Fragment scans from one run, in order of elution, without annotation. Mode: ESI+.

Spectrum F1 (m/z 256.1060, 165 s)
mz=139.0501 int=16; mz=145.0153 int=10; mz=146.0372 int=9; mz=152.0575 int=11; mz=159.0470 int=13; mz=161.0631 int=27; mz=174.0706 int=21; mz=181.0609 int=9; mz=183.0778 int=23; mz=189.0425 int=11; mz=205.0907 int=34; mz=227.1027 int=21; mz=233.0669 int=10; mz=256.1063 int=100

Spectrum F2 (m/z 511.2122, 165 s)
mz=393.2100 int=6; mz=451.2149 int=21; mz=452.2199 int=4; mz=509.2210 int=100; mz=511.2118 int=47

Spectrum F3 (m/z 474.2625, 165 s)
mz=87.0428 int=23; mz=89.0577 int=66; mz=103.0373 int=100; mz=131.0688 int=11; mz=133.0844 int=80; mz=147.0632 int=19; mz=175.0956 int=11; mz=177.1100 int=38; mz=191.0909 int=17; mz=221.1362 int=12; mz=235.1174 int=17; mz=427.2501 int=8; mz=459.2812 int=8; mz=474.2613 int=14

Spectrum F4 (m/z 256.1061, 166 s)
mz=146.0403 int=13; mz=152.0595 int=4; mz=159.0475 int=11; mz=161.0638 int=26; mz=168.0529 int=7; mz=174.0707 int=8; mz=183.0749 int=11; mz=203.0644 int=4; mz=205.0920 int=22; mz=207.0520 int=5; mz=227.1018 int=11; mz=232.1028 int=4; mz=233.0685 int=4; mz=256.1064 int=100

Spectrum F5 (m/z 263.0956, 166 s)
mz=139.0504 int=7; mz=146.0398 int=17; mz=159.0472 int=11; mz=161.0633 int=11; mz=168.0531 int=15; mz=181.0616 int=15; mz=183.0778 int=11; mz=203.0736 int=13; mz=212.0803 int=12; mz=225.0861 int=15; mz=233.0688 int=5; mz=234.0913 int=9; mz=240.0921 int=4; mz=263.0955 int=100

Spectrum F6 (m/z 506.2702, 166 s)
mz=89.0581 int=8; mz=103.0373 int=72; mz=133.0837 int=8; mz=147.0638 int=13; mz=191.0897 int=13; mz=235.1166 int=16; mz=279.1425 int=9; mz=393.2089 int=35; mz=441.2320 int=17; mz=451.2146 int=100; mz=452.2182 int=13; mz=487.2383 int=47; mz=488.2412 int=11; mz=504.2644 int=68

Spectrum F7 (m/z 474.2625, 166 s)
mz=87.0422 int=12; mz=89.0581 int=50; mz=103.0373 int=100; mz=131.0683 int=15; mz=133.0837 int=65; mz=134.0880 int=9; mz=147.0629 int=23; mz=175.0961 int=10; mz=177.1095 int=38; mz=191.0908 int=19; mz=221.1381 int=8; mz=235.1153 int=22; mz=265.1656 int=7; mz=474.2621 int=16

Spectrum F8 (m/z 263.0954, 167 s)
mz=139.0508 int=6; mz=146.0396 int=8; mz=159.0476 int=10; mz=161.0628 int=8; mz=168.0533 int=15; mz=181.0603 int=11; mz=183.0755 int=8; mz=190.0668 int=6; mz=203.0747 int=13; mz=212.0781 int=11; mz=225.0856 int=10; mz=234.0928 int=11; mz=240.0937 int=6; mz=263.0953 int=100

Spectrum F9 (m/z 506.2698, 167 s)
mz=89.0579 int=8; mz=103.0373 int=72; mz=133.0841 int=12; mz=147.0637 int=12; mz=191.0901 int=14; mz=235.1159 int=17; mz=279.1428 int=8; mz=393.2092 int=31; mz=441.2325 int=13; mz=451.2144 int=100; mz=452.2183 int=13; mz=487.2378 int=44; mz=488.2419 int=9; mz=504.2642 int=69

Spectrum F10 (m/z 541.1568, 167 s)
mz=160.9889 int=11; mz=205.0150 int=10; mz=219.0246 int=9; mz=249.0415 int=23; mz=262.0110 int=10; mz=263.0539 int=18; mz=293.0701 int=16; mz=351.0652 int=9; mz=425.1436 int=18; mz=438.1156 int=14; mz=483.1556 int=22; mz=538.2748 int=9; mz=539.2623 int=20; mz=541.1547 int=100

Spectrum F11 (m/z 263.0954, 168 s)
mz=139.0518 int=7; mz=146.0396 int=17; mz=159.0491 int=9; mz=161.0628 int=8; mz=168.0512 int=21; mz=181.0597 int=19; mz=190.0651 int=7; mz=203.0744 int=10; mz=205.0861 int=6; mz=212.0798 int=13; mz=225.0858 int=13; mz=233.0650 int=7; mz=234.0931 int=10; mz=263.0944 int=100

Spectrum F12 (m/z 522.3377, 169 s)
mz=89.0579 int=56; mz=133.0847 int=54; mz=177.1107 int=22; mz=221.1373 int=7; mz=265.1646 int=6; mz=309.1879 int=4; mz=503.3051 int=100; mz=504.3084 int=26; mz=505.3100 int=6; mz=520.3323 int=89; mz=522.3378 int=5

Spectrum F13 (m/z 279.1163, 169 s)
mz=116.9618 int=25; mz=130.0444 int=23; mz=138.0316 int=45; mz=146.0400 int=46; mz=181.0596 int=33; mz=189.0412 int=30; mz=196.0828 int=29; mz=205.0154 int=52; mz=205.0924 int=27; mz=207.0477 int=29; mz=233.0740 int=30; mz=251.0788 int=32; mz=257.1023 int=23; mz=279.1177 int=100

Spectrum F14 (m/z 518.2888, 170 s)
mz=87.0427 int=19; mz=89.0581 int=80; mz=103.0375 int=100; mz=131.0691 int=12; mz=133.0844 int=92; mz=147.0643 int=19; mz=175.0956 int=11; mz=177.1102 int=51; mz=191.0901 int=19; mz=221.1364 int=16; mz=235.1152 int=21; mz=265.1630 int=7; mz=503.3045 int=35; mz=518.2891 int=19

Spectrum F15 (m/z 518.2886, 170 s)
mz=87.0422 int=21; mz=89.0583 int=73; mz=103.0372 int=100; mz=131.0682 int=14; mz=133.0844 int=85; mz=147.0636 int=20; mz=175.0949 int=11; mz=177.1111 int=49; mz=191.0902 int=21; mz=221.1369 int=14; mz=235.1154 int=20; mz=265.1625 int=9; mz=503.3063 int=17; mz=518.2891 int=23

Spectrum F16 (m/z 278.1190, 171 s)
mz=146.0393 int=11; mz=159.0481 int=12; mz=161.0630 int=11; mz=168.0533 int=15; mz=181.0627 int=12; mz=183.0780 int=10; mz=189.0409 int=7; mz=203.0755 int=5; mz=205.0895 int=9; mz=227.1039 int=18; mz=233.0686 int=5; mz=247.1002 int=5; mz=249.1167 int=5; mz=278.1193 int=100

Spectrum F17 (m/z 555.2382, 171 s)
mz=437.2364 int=6; mz=495.2412 int=19; mz=496.2435 int=5; mz=553.2468 int=100; mz=555.2463 int=12

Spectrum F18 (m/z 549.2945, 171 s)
mz=87.0423 int=9; mz=89.0580 int=10; mz=103.0373 int=91; mz=131.0679 int=7; mz=133.0842 int=11; mz=147.0639 int=17; mz=191.0901 int=12; mz=235.1164 int=15; mz=437.2347 int=36; mz=485.2591 int=13; mz=495.2417 int=100; mz=531.2645 int=49; mz=532.2679 int=12; mz=549.2950 int=34

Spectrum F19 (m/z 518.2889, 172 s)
mz=87.0421 int=21; mz=89.0581 int=60; mz=103.0374 int=100; mz=133.0844 int=70; mz=147.0629 int=22; mz=163.0938 int=7; mz=175.0961 int=8; mz=177.1106 int=38; mz=191.0899 int=14; mz=221.1361 int=15; mz=235.1159 int=17; mz=279.1422 int=8; mz=503.3060 int=7; mz=518.2897 int=19

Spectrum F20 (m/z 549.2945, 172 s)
mz=89.0581 int=14; mz=103.0373 int=94; mz=131.0692 int=8; mz=133.0846 int=21; mz=147.0633 int=16; mz=191.0898 int=14; mz=235.1165 int=15; mz=437.2353 int=33; mz=485.2582 int=13; mz=495.2410 int=100; mz=531.2642 int=49; mz=532.2662 int=13; mz=547.3324 int=8; mz=549.2936 int=35

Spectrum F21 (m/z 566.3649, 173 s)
mz=89.0582 int=43; mz=133.0848 int=41; mz=177.1110 int=16; mz=221.1369 int=8; mz=547.3323 int=63; mz=548.3374 int=17; mz=564.3588 int=100; mz=566.3670 int=6

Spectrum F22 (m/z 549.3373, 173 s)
mz=87.0422 int=14; mz=89.0580 int=84; mz=103.0372 int=83; mz=133.0844 int=100; mz=147.0636 int=19; mz=177.1112 int=50; mz=191.0891 int=11; mz=221.1365 int=14; mz=235.1165 int=15; mz=437.2353 int=37; mz=485.2582 int=12; mz=495.2407 int=96; mz=531.2644 int=44; mz=547.3320 int=84

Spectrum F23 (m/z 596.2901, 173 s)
mz=133.0845 int=3; mz=136.0908 int=3; mz=213.0250 int=3; mz=304.0770 int=5; mz=452.1860 int=3; mz=534.2720 int=3; mz=538.2858 int=13; mz=547.6049 int=3; mz=548.3250 int=3; mz=580.2729 int=3; mz=581.2731 int=7; mz=593.1920 int=5; mz=593.3885 int=10; mz=596.2881 int=100

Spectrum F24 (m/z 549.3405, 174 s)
mz=87.0424 int=11; mz=89.0579 int=90; mz=103.0375 int=51; mz=133.0842 int=100; mz=147.0636 int=11; mz=177.1103 int=49; mz=191.0890 int=9; mz=221.1380 int=17; mz=265.1643 int=9; mz=437.2357 int=20; mz=485.2603 int=8; mz=495.2422 int=67; mz=531.2640 int=26; mz=547.3323 int=99

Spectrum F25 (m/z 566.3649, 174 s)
mz=89.0583 int=35; mz=133.0843 int=37; mz=177.1103 int=12; mz=547.3314 int=60; mz=548.3344 int=17; mz=564.3591 int=100; mz=566.3669 int=5

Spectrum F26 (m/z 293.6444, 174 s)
mz=144.0774 int=16; mz=145.0161 int=30; mz=161.0617 int=14; mz=163.0293 int=32; mz=174.0694 int=18; mz=183.0786 int=45; mz=189.0409 int=42; mz=207.0529 int=24; mz=208.0550 int=23; mz=218.0979 int=19; mz=233.0694 int=34; mz=249.1149 int=27; mz=271.1295 int=100; mz=277.0946 int=32

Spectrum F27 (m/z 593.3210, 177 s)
mz=87.0422 int=6; mz=89.0585 int=9; mz=103.0374 int=69; mz=133.0841 int=11; mz=147.0636 int=14; mz=191.0906 int=7; mz=235.1163 int=10; mz=481.2617 int=32; mz=529.2829 int=6; mz=539.2673 int=100; mz=540.2708 int=11; mz=575.2906 int=30; mz=576.2952 int=8; mz=593.3202 int=35

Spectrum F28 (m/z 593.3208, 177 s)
mz=89.0583 int=22; mz=103.0373 int=65; mz=133.0845 int=28; mz=147.0641 int=12; mz=177.1109 int=11; mz=191.0896 int=8; mz=235.1161 int=8; mz=481.2620 int=32; mz=529.2849 int=8; mz=539.2676 int=100; mz=540.2703 int=13; mz=575.2903 int=31; mz=591.3593 int=23; mz=593.3204 int=34

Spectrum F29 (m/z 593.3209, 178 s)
mz=87.0428 int=11; mz=89.0580 int=65; mz=103.0375 int=76; mz=133.0841 int=72; mz=147.0638 int=18; mz=177.1102 int=38; mz=221.1371 int=13; mz=235.1156 int=12; mz=481.2620 int=35; mz=539.2676 int=100; mz=540.2702 int=13; mz=575.2907 int=33; mz=591.3580 int=77; mz=593.3203 int=41

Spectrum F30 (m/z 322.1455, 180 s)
mz=145.0128 int=7; mz=146.0406 int=10; mz=159.0474 int=15; mz=168.0510 int=12; mz=177.0440 int=5; mz=181.0621 int=13; mz=183.0760 int=8; mz=205.0894 int=6; mz=225.0889 int=5; mz=233.0683 int=11; mz=249.1147 int=6; mz=251.0765 int=5; mz=277.0929 int=6; mz=322.1458 int=100

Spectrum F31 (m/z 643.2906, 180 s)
mz=189.0445 int=1; mz=207.0534 int=1; mz=233.0714 int=2; mz=277.0909 int=1; mz=321.1148 int=1; mz=451.1872 int=1; mz=478.8529 int=1; mz=525.2915 int=2; mz=542.1301 int=1; mz=640.3192 int=3; mz=641.0437 int=1; mz=641.2491 int=4; mz=641.3000 int=12; mz=643.2931 int=100

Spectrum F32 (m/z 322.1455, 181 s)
mz=103.0378 int=8; mz=146.0383 int=5; mz=159.0308 int=7; mz=159.0491 int=8; mz=164.0681 int=6; mz=168.0530 int=19; mz=181.0625 int=12; mz=183.0790 int=6; mz=188.1032 int=6; mz=205.0902 int=9; mz=227.1040 int=8; mz=233.0701 int=9; mz=271.1265 int=12; mz=322.1460 int=100

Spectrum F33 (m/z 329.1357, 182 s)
mz=89.0574 int=10; mz=103.0377 int=12; mz=133.0847 int=6; mz=139.0507 int=6; mz=146.0401 int=9; mz=159.0484 int=18; mz=166.0894 int=9; mz=168.0533 int=15; mz=181.0606 int=24; mz=203.0742 int=16; mz=225.0879 int=8; mz=247.0995 int=6; mz=269.1128 int=7; mz=329.1355 int=100

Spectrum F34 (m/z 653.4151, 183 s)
mz=87.0417 int=24; mz=89.0578 int=100; mz=103.0375 int=27; mz=133.0841 int=89; mz=134.0886 int=12; mz=175.0942 int=11; mz=177.1095 int=39; mz=221.1349 int=13; mz=635.3860 int=83; mz=636.3897 int=29; mz=637.3942 int=6; mz=650.3671 int=33; mz=651.3662 int=11; mz=653.4146 int=96

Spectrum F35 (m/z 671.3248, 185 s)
mz=613.3406 int=100; mz=614.3440 int=24; mz=615.3444 int=7; mz=668.3969 int=5

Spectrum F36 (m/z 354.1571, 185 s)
mz=77.0591 int=2; mz=89.0574 int=2; mz=156.0244 int=1; mz=159.0453 int=3; mz=160.9625 int=2; mz=186.0792 int=1; mz=193.0594 int=1; mz=233.0734 int=3; mz=329.1515 int=2; mz=334.0695 int=2; mz=343.1348 int=2; mz=351.1511 int=1; mz=352.1560 int=5; mz=354.1580 int=100

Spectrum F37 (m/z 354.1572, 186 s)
mz=89.0589 int=2; mz=103.0360 int=2; mz=131.0259 int=1; mz=133.0857 int=2; mz=144.0769 int=1; mz=155.0488 int=1; mz=177.1136 int=1; mz=183.0614 int=1; mz=233.0619 int=2; mz=237.0630 int=1; mz=248.1015 int=1; mz=352.1549 int=3; mz=352.6523 int=1; mz=354.1572 int=100

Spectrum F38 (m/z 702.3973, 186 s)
mz=699.4478 int=2; mz=702.3977 int=100

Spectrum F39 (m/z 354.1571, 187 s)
mz=89.0582 int=4; mz=103.0722 int=2; mz=133.0846 int=2; mz=137.0363 int=1; mz=144.0750 int=2; mz=155.0957 int=1; mz=159.0464 int=2; mz=163.0281 int=1; mz=181.0652 int=1; mz=189.0452 int=1; mz=193.0644 int=1; mz=352.1085 int=1; mz=352.1565 int=1; mz=354.1572 int=100

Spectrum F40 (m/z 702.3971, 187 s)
mz=701.3002 int=12; mz=701.3939 int=100; mz=702.3008 int=3; mz=702.3976 int=33

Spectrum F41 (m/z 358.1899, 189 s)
mz=87.0422 int=34; mz=89.0575 int=95; mz=103.0365 int=100; mz=103.0739 int=24; mz=133.0835 int=83; mz=144.0743 int=59; mz=163.0946 int=19; mz=166.0903 int=35; mz=173.0782 int=43; mz=188.1026 int=27; mz=210.1131 int=28; mz=217.1056 int=19; mz=232.1282 int=24; mz=239.1209 int=19

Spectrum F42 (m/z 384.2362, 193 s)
mz=87.0426 int=14; mz=89.0581 int=100; mz=102.0660 int=22; mz=103.0376 int=34; mz=124.0793 int=22; mz=133.0845 int=88; mz=134.0879 int=9; mz=146.0921 int=15; mz=147.0620 int=8; mz=155.0990 int=19; mz=177.1107 int=36; mz=195.0911 int=9; mz=199.1245 int=16; mz=221.1372 int=16

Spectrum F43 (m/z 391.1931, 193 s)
mz=89.0580 int=34; mz=103.0367 int=17; mz=133.0838 int=21; mz=146.0906 int=4; mz=155.0994 int=6; mz=166.0910 int=4; mz=177.1101 int=21; mz=178.1153 int=5; mz=199.1256 int=4; mz=221.1376 int=6; mz=243.1500 int=6; mz=265.1648 int=4; mz=384.2353 int=5; mz=391.1929 int=100

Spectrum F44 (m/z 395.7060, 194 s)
mz=87.0426 int=31; mz=89.0584 int=93; mz=103.0366 int=100; mz=103.0731 int=25; mz=133.0842 int=51; mz=144.0768 int=28; mz=151.0661 int=33; mz=173.0786 int=70; mz=177.1130 int=43; mz=188.1003 int=34; mz=195.0921 int=68; mz=203.0755 int=32; mz=217.1043 int=47; mz=239.1197 int=72

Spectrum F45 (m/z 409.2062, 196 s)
mz=87.0427 int=7; mz=89.0584 int=35; mz=103.0370 int=100; mz=103.0745 int=21; mz=133.0858 int=27; mz=147.0648 int=9; mz=151.0649 int=23; mz=173.0784 int=42; mz=177.1097 int=13; mz=191.0894 int=14; mz=195.0912 int=39; mz=217.1054 int=23; mz=239.1172 int=12; mz=261.1276 int=9

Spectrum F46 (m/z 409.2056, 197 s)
mz=87.0417 int=8; mz=89.0574 int=28; mz=103.0373 int=100; mz=103.0735 int=16; mz=124.0777 int=9; mz=133.0830 int=19; mz=147.0615 int=10; mz=151.0643 int=22; mz=173.0784 int=28; mz=195.0905 int=34; mz=217.1056 int=16; mz=235.1175 int=13; mz=239.1175 int=10; mz=261.1316 int=12

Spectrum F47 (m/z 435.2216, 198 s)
mz=89.0593 int=6; mz=103.0364 int=9; mz=122.0618 int=3; mz=133.0853 int=12; mz=144.0796 int=3; mz=166.0877 int=6; mz=177.1113 int=5; mz=210.1134 int=3; mz=217.1036 int=4; mz=232.1347 int=2; mz=254.1431 int=3; mz=432.7085 int=5; mz=433.7144 int=2; mz=435.2225 int=100

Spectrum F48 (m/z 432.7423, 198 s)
mz=89.0581 int=100; mz=103.0372 int=54; mz=103.0734 int=23; mz=133.0849 int=65; mz=159.0485 int=28; mz=166.0872 int=40; mz=168.0491 int=27; mz=173.0775 int=48; mz=177.1107 int=44; mz=181.0621 int=31; mz=188.1024 int=50; mz=210.1117 int=22; mz=424.2338 int=77; mz=431.1873 int=37

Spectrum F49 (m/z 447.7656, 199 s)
mz=89.0583 int=99; mz=90.0614 int=22; mz=133.0832 int=100; mz=144.0754 int=32; mz=166.0856 int=49; mz=177.1133 int=34; mz=188.1028 int=73; mz=207.0532 int=22; mz=210.1153 int=39; mz=232.1303 int=28; mz=254.1374 int=18; mz=436.7806 int=23; mz=439.2598 int=41; mz=439.7585 int=36

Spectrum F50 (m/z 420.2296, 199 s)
mz=87.0420 int=28; mz=89.0582 int=36; mz=102.0659 int=18; mz=103.0376 int=100; mz=103.0741 int=21; mz=124.0796 int=19; mz=133.0841 int=34; mz=146.0928 int=11; mz=147.0634 int=14; mz=162.0869 int=16; mz=177.1091 int=12; mz=184.1010 int=11; mz=206.1156 int=11; mz=235.1149 int=13

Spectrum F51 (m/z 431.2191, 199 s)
mz=87.0414 int=10; mz=89.0582 int=41; mz=103.0368 int=100; mz=103.0735 int=11; mz=131.0680 int=7; mz=133.0845 int=16; mz=147.0632 int=10; mz=151.0649 int=22; mz=173.0793 int=15; mz=177.1107 int=11; mz=191.0898 int=9; mz=195.0924 int=25; mz=217.1049 int=19; mz=239.1188 int=10

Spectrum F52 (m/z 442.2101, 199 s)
mz=87.0423 int=4; mz=89.0579 int=4; mz=103.0369 int=13; mz=133.0844 int=4; mz=147.0642 int=2; mz=151.0649 int=3; mz=173.0779 int=5; mz=177.1108 int=5; mz=195.0924 int=6; mz=217.1041 int=4; mz=239.1188 int=4; mz=261.1301 int=3; mz=439.7039 int=6; mz=442.2103 int=100

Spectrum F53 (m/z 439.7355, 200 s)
mz=87.0426 int=16; mz=89.0582 int=75; mz=103.0364 int=100; mz=133.0850 int=60; mz=144.0760 int=16; mz=151.0662 int=16; mz=166.0893 int=34; mz=173.0774 int=29; mz=177.1121 int=25; mz=188.1037 int=23; mz=195.0913 int=42; mz=217.1085 int=24; mz=235.1171 int=19; mz=239.1172 int=27

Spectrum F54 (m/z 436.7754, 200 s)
mz=89.0582 int=100; mz=103.0371 int=82; mz=124.0783 int=20; mz=133.0847 int=99; mz=144.0731 int=26; mz=151.0673 int=18; mz=166.0898 int=25; mz=177.1096 int=47; mz=181.0593 int=21; mz=199.1223 int=26; mz=217.1037 int=20; mz=221.1373 int=22; mz=243.1482 int=18; mz=435.2097 int=90

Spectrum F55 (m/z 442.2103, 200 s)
mz=89.0583 int=5; mz=103.0373 int=13; mz=103.0739 int=3; mz=133.0850 int=6; mz=147.0623 int=3; mz=151.0654 int=4; mz=173.0777 int=8; mz=177.1099 int=3; mz=195.0922 int=5; mz=217.1034 int=4; mz=239.1151 int=3; mz=261.1291 int=3; mz=439.7023 int=7; mz=442.2119 int=100

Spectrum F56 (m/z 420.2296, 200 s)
mz=87.0413 int=20; mz=89.0579 int=33; mz=102.0657 int=15; mz=103.0372 int=100; mz=103.0743 int=18; mz=124.0796 int=14; mz=133.0827 int=21; mz=146.0945 int=13; mz=168.1038 int=24; mz=175.0964 int=11; mz=177.1092 int=16; mz=228.1294 int=17; mz=235.1169 int=17; mz=295.1689 int=13

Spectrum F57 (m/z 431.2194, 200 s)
mz=80.0550 int=12; mz=87.0428 int=12; mz=89.0580 int=24; mz=103.0374 int=100; mz=103.0719 int=12; mz=133.0844 int=18; mz=147.0627 int=16; mz=151.0646 int=24; mz=173.0791 int=14; mz=177.1119 int=15; mz=191.0916 int=10; mz=195.0911 int=24; mz=217.1070 int=16; mz=239.1199 int=15

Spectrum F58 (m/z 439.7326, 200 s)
mz=89.0573 int=45; mz=103.0371 int=100; mz=103.0723 int=18; mz=133.0844 int=42; mz=144.0742 int=21; mz=151.0661 int=20; mz=163.0950 int=21; mz=173.0783 int=16; mz=195.0914 int=39; mz=217.1044 int=29; mz=239.1193 int=31; mz=261.1319 int=20; mz=283.1449 int=20; mz=431.2191 int=17

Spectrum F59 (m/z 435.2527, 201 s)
mz=80.0527 int=15; mz=87.0427 int=29; mz=89.0574 int=60; mz=102.0633 int=15; mz=103.0375 int=69; mz=103.0735 int=24; mz=124.0779 int=22; mz=131.0737 int=16; mz=133.0841 int=71; mz=155.0976 int=32; mz=168.1045 int=24; mz=177.1112 int=100; mz=199.1248 int=33; mz=235.1141 int=16

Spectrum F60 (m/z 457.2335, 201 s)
mz=80.0531 int=5; mz=89.0583 int=21; mz=103.0381 int=10; mz=133.0841 int=41; mz=166.0882 int=12; mz=173.0785 int=6; mz=177.1093 int=16; mz=188.1031 int=9; mz=199.1237 int=8; mz=210.1147 int=8; mz=221.1280 int=5; mz=243.1496 int=7; mz=454.7301 int=8; mz=457.2343 int=100

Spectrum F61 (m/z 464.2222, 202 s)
mz=89.0572 int=13; mz=103.0376 int=23; mz=133.0854 int=10; mz=151.0635 int=6; mz=173.0780 int=8; mz=177.1121 int=7; mz=195.0881 int=5; mz=217.1052 int=9; mz=239.1202 int=5; mz=261.1325 int=6; mz=453.2278 int=4; mz=461.7142 int=5; mz=461.7483 int=7; mz=464.2236 int=100

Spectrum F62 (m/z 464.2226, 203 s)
mz=89.0573 int=9; mz=103.0371 int=13; mz=103.0753 int=6; mz=133.0843 int=13; mz=144.0742 int=8; mz=166.0881 int=5; mz=173.0795 int=5; mz=195.0920 int=5; mz=235.1170 int=5; mz=261.1293 int=7; mz=461.2138 int=8; mz=461.7167 int=5; mz=462.2513 int=5; mz=464.2218 int=100

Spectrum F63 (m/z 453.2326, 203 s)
mz=87.0416 int=20; mz=89.0573 int=37; mz=103.0371 int=100; mz=103.0731 int=20; mz=133.0857 int=22; mz=147.0623 int=20; mz=151.0659 int=17; mz=163.0952 int=11; mz=173.0775 int=47; mz=177.1090 int=20; mz=195.0914 int=24; mz=207.1213 int=15; mz=217.1063 int=22; mz=261.1324 int=28

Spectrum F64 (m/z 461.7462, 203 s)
mz=89.0582 int=50; mz=103.0373 int=100; mz=133.0817 int=38; mz=144.0735 int=20; mz=151.0656 int=19; mz=166.0867 int=36; mz=173.0770 int=35; mz=195.0905 int=65; mz=217.1042 int=32; mz=221.1372 int=31; mz=239.1123 int=19; mz=261.1291 int=32; mz=453.2292 int=19; mz=461.7470 int=46

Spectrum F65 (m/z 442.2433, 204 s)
mz=87.0405 int=34; mz=89.0585 int=33; mz=102.0637 int=17; mz=103.0369 int=100; mz=103.0743 int=17; mz=133.0840 int=32; mz=147.0628 int=43; mz=147.1001 int=17; mz=168.1038 int=17; mz=190.1202 int=34; mz=206.1180 int=17; mz=243.1527 int=25; mz=250.1420 int=22; mz=272.1615 int=16

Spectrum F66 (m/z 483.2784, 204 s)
mz=89.0576 int=100; mz=90.0617 int=10; mz=103.0375 int=30; mz=133.0848 int=92; mz=144.0740 int=19; mz=166.0886 int=23; mz=177.1115 int=63; mz=188.1016 int=38; mz=210.1156 int=12; mz=221.1405 int=15; mz=232.1273 int=16; mz=243.1506 int=11; mz=481.2693 int=10; mz=483.2805 int=16

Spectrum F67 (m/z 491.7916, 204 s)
mz=89.0575 int=100; mz=133.0845 int=72; mz=144.0724 int=20; mz=145.0170 int=22; mz=147.0972 int=22; mz=166.0903 int=29; mz=177.1132 int=46; mz=188.1028 int=21; mz=210.1202 int=26; mz=221.1380 int=36; mz=469.7483 int=19; mz=483.2834 int=85; mz=483.7835 int=24; mz=484.2802 int=32

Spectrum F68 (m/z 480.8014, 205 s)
mz=87.0408 int=11; mz=89.0577 int=63; mz=90.0636 int=11; mz=103.0368 int=39; mz=103.0731 int=15; mz=133.0845 int=52; mz=146.0943 int=11; mz=166.0862 int=20; mz=177.1121 int=32; mz=181.0611 int=11; mz=188.1016 int=13; mz=210.1160 int=11; mz=221.1372 int=23; mz=479.2483 int=100

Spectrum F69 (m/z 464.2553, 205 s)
mz=87.0426 int=30; mz=89.0574 int=22; mz=102.0680 int=10; mz=103.0371 int=100; mz=103.0747 int=35; mz=124.0794 int=16; mz=133.0837 int=41; mz=146.0917 int=11; mz=147.0643 int=17; mz=162.0886 int=16; mz=168.1076 int=9; mz=177.1127 int=30; mz=184.0981 int=17; mz=190.1182 int=9

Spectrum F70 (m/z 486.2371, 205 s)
mz=89.0592 int=9; mz=103.0364 int=20; mz=133.0852 int=18; mz=166.0894 int=5; mz=188.1041 int=7; mz=195.0901 int=8; mz=217.1037 int=8; mz=232.1343 int=4; mz=235.1141 int=4; mz=305.1567 int=4; mz=457.2417 int=5; mz=483.2335 int=5; mz=483.7301 int=6; mz=486.2381 int=100

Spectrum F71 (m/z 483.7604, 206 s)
mz=87.0413 int=34; mz=89.0592 int=62; mz=103.0357 int=98; mz=133.0846 int=100; mz=147.0635 int=32; mz=166.0837 int=29; mz=173.0783 int=26; mz=177.1159 int=50; mz=188.0974 int=30; mz=195.0950 int=38; mz=217.1028 int=52; mz=239.1163 int=32; mz=349.1389 int=28; mz=475.2498 int=28

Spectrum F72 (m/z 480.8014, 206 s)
mz=80.0528 int=18; mz=87.0424 int=21; mz=89.0579 int=75; mz=102.0666 int=20; mz=103.0381 int=100; mz=124.0790 int=27; mz=133.0842 int=66; mz=144.0752 int=18; mz=146.0932 int=21; mz=155.0976 int=31; mz=166.0864 int=24; mz=177.1100 int=46; mz=191.0906 int=20; mz=479.2423 int=61

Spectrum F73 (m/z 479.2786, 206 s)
mz=80.0522 int=22; mz=87.0401 int=16; mz=89.0575 int=82; mz=90.0582 int=14; mz=103.0361 int=74; mz=131.0655 int=19; mz=133.0846 int=100; mz=147.0621 int=20; mz=155.1001 int=29; mz=177.1108 int=60; mz=190.1196 int=17; mz=199.1220 int=33; mz=221.1383 int=56; mz=235.1142 int=14

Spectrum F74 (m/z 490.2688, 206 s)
mz=87.0443 int=27; mz=89.0583 int=86; mz=103.0374 int=57; mz=131.0693 int=16; mz=133.0842 int=100; mz=144.0747 int=18; mz=166.0889 int=20; mz=177.1106 int=56; mz=188.1049 int=19; mz=210.1149 int=16; mz=217.1091 int=16; mz=221.1371 int=32; mz=487.2430 int=28; mz=487.7254 int=21

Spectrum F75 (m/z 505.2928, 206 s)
mz=89.0575 int=100; mz=131.0677 int=12; mz=133.0845 int=64; mz=144.0770 int=25; mz=166.0873 int=33; mz=177.1112 int=52; mz=188.1037 int=33; mz=210.1183 int=22; mz=221.1350 int=22; mz=232.1294 int=25; mz=254.1416 int=17; mz=309.1934 int=10; mz=502.2670 int=13; mz=505.2919 int=26

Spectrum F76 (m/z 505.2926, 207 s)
mz=87.0425 int=16; mz=89.0582 int=63; mz=103.0383 int=25; mz=133.0836 int=100; mz=144.0750 int=32; mz=166.0898 int=38; mz=173.0809 int=17; mz=177.1105 int=50; mz=188.1018 int=42; mz=210.1177 int=17; mz=221.1361 int=12; mz=243.1544 int=12; mz=502.2627 int=14; mz=505.2918 int=14

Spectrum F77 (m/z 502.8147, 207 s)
mz=89.0577 int=91; mz=103.0369 int=23; mz=133.0848 int=74; mz=134.0894 int=10; mz=144.0776 int=30; mz=166.0892 int=23; mz=177.1111 int=49; mz=188.1041 int=18; mz=195.0938 int=8; mz=199.1240 int=13; mz=217.1045 int=10; mz=221.1367 int=26; mz=232.1308 int=11; mz=501.2554 int=100

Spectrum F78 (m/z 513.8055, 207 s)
mz=89.0590 int=100; mz=133.0852 int=69; mz=144.0777 int=48; mz=177.1080 int=22; mz=188.0991 int=19; mz=210.1164 int=59; mz=211.1253 int=20; mz=232.1251 int=40; mz=233.0701 int=34; mz=240.8255 int=19; mz=505.2965 int=82; mz=505.7987 int=32; mz=511.1614 int=20; mz=512.2551 int=24

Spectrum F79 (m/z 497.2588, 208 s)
mz=87.0424 int=15; mz=89.0582 int=65; mz=103.0368 int=100; mz=124.0793 int=11; mz=133.0838 int=59; mz=147.0620 int=23; mz=155.0956 int=12; mz=173.0780 int=21; mz=177.1101 int=37; mz=195.0918 int=30; mz=199.1221 int=12; mz=217.1054 int=30; mz=221.1374 int=14; mz=239.1213 int=28

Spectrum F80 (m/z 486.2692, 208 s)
mz=87.0421 int=25; mz=89.0580 int=54; mz=103.0368 int=100; mz=103.0729 int=25; mz=124.0791 int=28; mz=131.0701 int=16; mz=133.0840 int=24; mz=138.0877 int=17; mz=146.0941 int=16; mz=147.0640 int=28; mz=183.1152 int=16; mz=195.0922 int=17; mz=345.1482 int=25; mz=349.1382 int=44

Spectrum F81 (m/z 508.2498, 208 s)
mz=89.0581 int=16; mz=103.0376 int=25; mz=133.0846 int=26; mz=144.0767 int=5; mz=166.0909 int=5; mz=173.0805 int=11; mz=195.0940 int=10; mz=210.1107 int=8; mz=283.1400 int=7; mz=479.2464 int=14; mz=497.2636 int=7; mz=505.7492 int=7; mz=506.2709 int=9; mz=508.2505 int=100

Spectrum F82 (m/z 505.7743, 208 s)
mz=89.0575 int=51; mz=103.0370 int=100; mz=117.0919 int=21; mz=133.0818 int=59; mz=159.0471 int=23; mz=166.0867 int=26; mz=173.0781 int=26; mz=177.1116 int=28; mz=188.1031 int=31; mz=195.0936 int=20; mz=210.1174 int=17; mz=239.1157 int=34; mz=261.1263 int=18; mz=505.7743 int=51

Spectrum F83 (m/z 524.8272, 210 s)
mz=87.0421 int=15; mz=89.0574 int=78; mz=103.0370 int=60; mz=124.0800 int=16; mz=133.0839 int=100; mz=144.0749 int=18; mz=155.0974 int=18; mz=177.1112 int=73; mz=195.0959 int=14; mz=199.1228 int=17; mz=210.1150 int=14; mz=221.1386 int=35; mz=225.0872 int=15; mz=523.2706 int=95

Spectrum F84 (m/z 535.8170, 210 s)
mz=89.0584 int=100; mz=103.0367 int=26; mz=133.0835 int=72; mz=144.0745 int=27; mz=177.1134 int=35; mz=188.0976 int=14; mz=193.0511 int=14; mz=195.0920 int=15; mz=210.1146 int=28; mz=232.1297 int=36; mz=240.1139 int=15; mz=276.1567 int=16; mz=527.2969 int=27; mz=527.8002 int=24

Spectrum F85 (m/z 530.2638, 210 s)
mz=89.0567 int=14; mz=103.0373 int=16; mz=133.0847 int=13; mz=144.0751 int=8; mz=166.0868 int=7; mz=177.1097 int=4; mz=195.0928 int=4; mz=217.1055 int=8; mz=232.1243 int=4; mz=235.1151 int=6; mz=527.2646 int=6; mz=527.7827 int=10; mz=528.2822 int=9; mz=530.2621 int=100

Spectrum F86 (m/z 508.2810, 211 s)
mz=87.0421 int=25; mz=89.0580 int=56; mz=103.0374 int=100; mz=124.0798 int=31; mz=133.0854 int=41; mz=147.0649 int=13; mz=162.0862 int=17; mz=163.0967 int=13; mz=177.1135 int=13; mz=184.1056 int=19; mz=225.0864 int=14; mz=228.1274 int=16; mz=251.1465 int=12; mz=505.2669 int=13

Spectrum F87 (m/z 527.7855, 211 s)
mz=89.0584 int=62; mz=103.0375 int=100; mz=133.0840 int=81; mz=144.0764 int=23; mz=147.0658 int=18; mz=177.1114 int=31; mz=195.0885 int=18; mz=210.1150 int=20; mz=217.1042 int=17; mz=239.1181 int=27; mz=265.1629 int=15; mz=501.2600 int=15; mz=525.2793 int=18; mz=527.7849 int=25

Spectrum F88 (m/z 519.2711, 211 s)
mz=87.0426 int=36; mz=89.0581 int=73; mz=103.0371 int=100; mz=119.0666 int=19; mz=133.0845 int=50; mz=147.0647 int=48; mz=151.0630 int=22; mz=155.0970 int=23; mz=177.1115 int=67; mz=195.0937 int=24; mz=199.1234 int=37; mz=217.1044 int=18; mz=221.1357 int=17; mz=235.1160 int=19

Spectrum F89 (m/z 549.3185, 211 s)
mz=89.0579 int=82; mz=133.0843 int=100; mz=134.0893 int=9; mz=144.0762 int=31; mz=166.0877 int=33; mz=177.1098 int=39; mz=188.1022 int=41; mz=210.1151 int=36; mz=221.1374 int=26; mz=232.1279 int=20; mz=254.1425 int=22; mz=545.7904 int=10; mz=546.2861 int=15; mz=549.3196 int=16

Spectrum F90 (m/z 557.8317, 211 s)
mz=87.0423 int=11; mz=89.0582 int=70; mz=133.0836 int=74; mz=166.0902 int=14; mz=177.1103 int=29; mz=188.1025 int=23; mz=221.1387 int=12; mz=254.1457 int=25; mz=298.1616 int=15; mz=546.8412 int=14; mz=549.3154 int=93; mz=549.8203 int=18; mz=556.2788 int=20; mz=557.8324 int=100

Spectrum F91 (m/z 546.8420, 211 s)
mz=87.0419 int=16; mz=89.0576 int=89; mz=133.0843 int=82; mz=144.0782 int=10; mz=166.0868 int=21; mz=177.1101 int=44; mz=188.1052 int=18; mz=210.1153 int=9; mz=221.1394 int=27; mz=232.1310 int=25; mz=265.1660 int=11; mz=538.3219 int=7; mz=538.8314 int=16; mz=545.2890 int=100

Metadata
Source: Homo sapiens
Acquired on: maXis impact HD
This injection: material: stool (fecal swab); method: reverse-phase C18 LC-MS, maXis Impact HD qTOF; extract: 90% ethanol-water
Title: American Gut Phase 1 - Metabolomics
Tags: human, stool, fecal, metabolome
